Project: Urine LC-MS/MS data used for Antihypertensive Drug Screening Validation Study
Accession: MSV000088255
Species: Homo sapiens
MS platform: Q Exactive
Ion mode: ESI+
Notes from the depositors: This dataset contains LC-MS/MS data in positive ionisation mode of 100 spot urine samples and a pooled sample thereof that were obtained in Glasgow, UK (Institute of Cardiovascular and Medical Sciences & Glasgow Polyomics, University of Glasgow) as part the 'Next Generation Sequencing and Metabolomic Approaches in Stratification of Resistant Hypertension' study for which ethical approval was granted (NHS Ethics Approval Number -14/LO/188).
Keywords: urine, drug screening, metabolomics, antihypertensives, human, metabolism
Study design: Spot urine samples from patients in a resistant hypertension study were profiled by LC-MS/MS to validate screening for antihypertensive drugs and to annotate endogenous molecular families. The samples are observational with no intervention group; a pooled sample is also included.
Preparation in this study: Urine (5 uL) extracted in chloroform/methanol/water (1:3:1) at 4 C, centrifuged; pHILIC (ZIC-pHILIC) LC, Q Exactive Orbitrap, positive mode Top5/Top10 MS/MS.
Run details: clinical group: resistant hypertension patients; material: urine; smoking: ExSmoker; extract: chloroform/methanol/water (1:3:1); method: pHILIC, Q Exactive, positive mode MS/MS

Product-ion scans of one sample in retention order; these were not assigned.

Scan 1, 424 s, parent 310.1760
56.0498 4
83.0600 7
84.0444 70
85.0286 17
91.0543 46
101.0714 4
129.0652 12
130.0501 100
136.0752 12
147.0766 10
247.1080 5
248.0900 6
265.1156 12

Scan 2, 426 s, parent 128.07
55.0543 3
56.0498 6
69.0335 4
72.0445 3
79.0865 3
82.0653 17
84.0445 33
86.0597 100
86.0961 4
87.0789 2
100.0755 13
110.0598 14
128.0698 30

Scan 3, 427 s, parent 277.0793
56.9525 3
109.0765 4
123.0523 14
152.0322 3
260.0515 25
277.0812 100

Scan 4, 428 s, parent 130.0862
58.0652 16
67.0544 4
69.0700 2
70.0655 2
73.0283 9
84.0811 54
94.0650 4
95.0496 4
112.0758 100
114.0611 2
130.0867 50

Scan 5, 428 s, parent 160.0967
56.0498 2
57.0337 2
68.0497 3
69.0337 25
70.0651 29
79.0538 2
81.0703 2
86.0598 27
96.0812 9
98.0602 85
98.0962 16
100.0755 11
112.0758 5
114.0172 5
115.0253 11
124.0764 14
142.0865 100
160.0968 43

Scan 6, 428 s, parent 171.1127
56.0498 4
57.0575 13
72.0447 11
84.0445 23
84.0805 10
88.0393 4
89.0710 8
95.0126 5
96.0160 7
108.0807 8
112.0759 15
125.1078 100
126.0917 5
130.0505 10
130.0868 6
142.0866 4
154.0867 4
171.1136 83

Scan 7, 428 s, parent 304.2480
53.0027 7
55.0547 15
69.0700 82
83.0859 4
85.0287 11
91.0543 7
107.0487 7
110.0716 8
111.1164 100
130.0657 4
198.0881 4
199.1682 14

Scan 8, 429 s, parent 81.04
53.9978 38
54.0343 100
78.9533 2

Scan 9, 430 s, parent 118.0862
58.0655 42
59.0731 25
100.0755 5
112.0027 3
118.0859 100

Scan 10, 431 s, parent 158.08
70.9953 6
80.0491 3
85.0107 5
86.0181 2
98.0602 2
112.0217 45
112.0758 2
113.0055 2
113.0294 100
140.0166 7

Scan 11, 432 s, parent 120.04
57.8125 3
60.6522 3
63.2411 2
65.0388 77
83.1909 3
83.7733 3
84.7135 2
92.0498 100
104.7584 3

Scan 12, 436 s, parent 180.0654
51.0235 3
53.0390 25
56.9651 5
95.0495 5
105.0334 100
110.0346 4

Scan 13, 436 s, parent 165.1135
56.0498 4
66.0341 45
83.0607 8
95.0135 5
95.0610 7
107.0603 100
124.0866 60
137.1081 5
148.0867 57
165.1131 35

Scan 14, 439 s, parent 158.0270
70.9948 5
72.0027 2
80.0491 2
85.0110 3
112.0218 26
113.0294 65
140.0163 4
158.0267 100

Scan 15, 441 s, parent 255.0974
53.0389 6
56.0498 7
81.0336 49
84.0444 100
84.0802 16
109.0287 41
126.0554 15
130.0502 90
134.0596 4
150.0916 22
213.1250 7
214.0072 5

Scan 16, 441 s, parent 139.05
56.9651 10
59.9628 3
66.0340 5
93.0445 43
106.0050 3
106.8684 2
111.0553 12
121.0393 100
139.0499 25

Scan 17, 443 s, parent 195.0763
65.0388 17
92.0497 32
120.0440 100

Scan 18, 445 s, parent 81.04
53.9978 40
54.0344 100
56.0132 2

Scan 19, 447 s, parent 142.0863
56.0501 5
68.0499 82
82.0653 4
96.0811 67
114.0554 5
142.0867 100

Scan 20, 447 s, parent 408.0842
89.0597 2
126.0462 13
139.0551 20
140.0494 3
140.0620 4
149.0145 4
152.0625 9
161.0154 2
166.0651 8
167.0721 24
168.0578 3
173.0169 3
175.0309 7
187.0313 2
189.0095 3
194.0600 3
200.0247 2
203.0257 4
228.0225 2
229.0055 2
229.0285 2
230.0372 48
242.0367 3
258.0309 100
261.0172 4
286.0282 62
304.0368 69
332.0706 8
362.0408 22
408.0846 12

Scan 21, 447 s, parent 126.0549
53.0390 5
80.0492 15
89.9253 3
108.0444 72
109.0765 11
119.9033 3
126.0555 100

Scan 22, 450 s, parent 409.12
57.9026 4
113.8984 5
127.0492 5
139.0548 7
155.1572 4
164.0496 7
166.0650 9
167.0722 9
168.0762 7
173.0146 9
182.0597 6
200.0246 10
223.0623 10
224.0451 5
228.0223 7
229.0283 7
230.0376 31
231.0403 23
236.8154 6
238.0507 25
258.0311 24
259.0371 38
266.0441 11
287.0308 36
302.0214 100
304.0374 9
305.0405 49
320.0336 23
348.0650 10
366.0728 31
409.1182 10

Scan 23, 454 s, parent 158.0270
70.0649 2
70.9947 3
84.0802 3
85.0107 2
98.0601 3
112.0217 22
112.0759 5
113.0294 56
140.0168 4
158.0267 100

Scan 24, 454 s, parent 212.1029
56.0498 7
58.0655 10
68.0497 5
70.0649 5
72.0810 7
81.0447 3
83.0607 25
90.0911 6
95.0601 3
96.0681 9
97.0755 6
109.0763 23
123.0108 9
124.0866 100
125.0704 10
166.0972 24
170.0923 21
194.0932 7
195.0762 8

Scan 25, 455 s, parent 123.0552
54.0342 15
68.0497 6
95.0601 35
96.0452 9
123.0548 100

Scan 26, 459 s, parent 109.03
56.9594 5
62.9900 100
65.0059 61
91.0214 5
109.0321 30

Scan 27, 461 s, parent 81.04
53.0389 3
53.9978 38
54.0344 100

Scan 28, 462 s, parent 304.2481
53.0024 3
55.0544 6
69.0701 35
83.0598 2
84.0445 11
85.0286 3
103.0546 6
111.1165 44
129.0652 4
130.0657 100
147.0768 7
158.0605 4
175.0852 2
199.1685 6
241.0961 2

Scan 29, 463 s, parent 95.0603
53.9978 99
54.0343 71
67.0289 2
68.0498 17
95.0601 100

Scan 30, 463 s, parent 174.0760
64.9274 22
69.0336 56
70.0527 5
70.0655 5
73.0537 5
77.1091 5
83.9729 5
86.0596 100
100.0754 11
109.9492 20
114.0552 75
115.0390 10
123.9649 11
128.0711 75
128.1511 6
132.0652 20
146.0586 7
174.0771 7
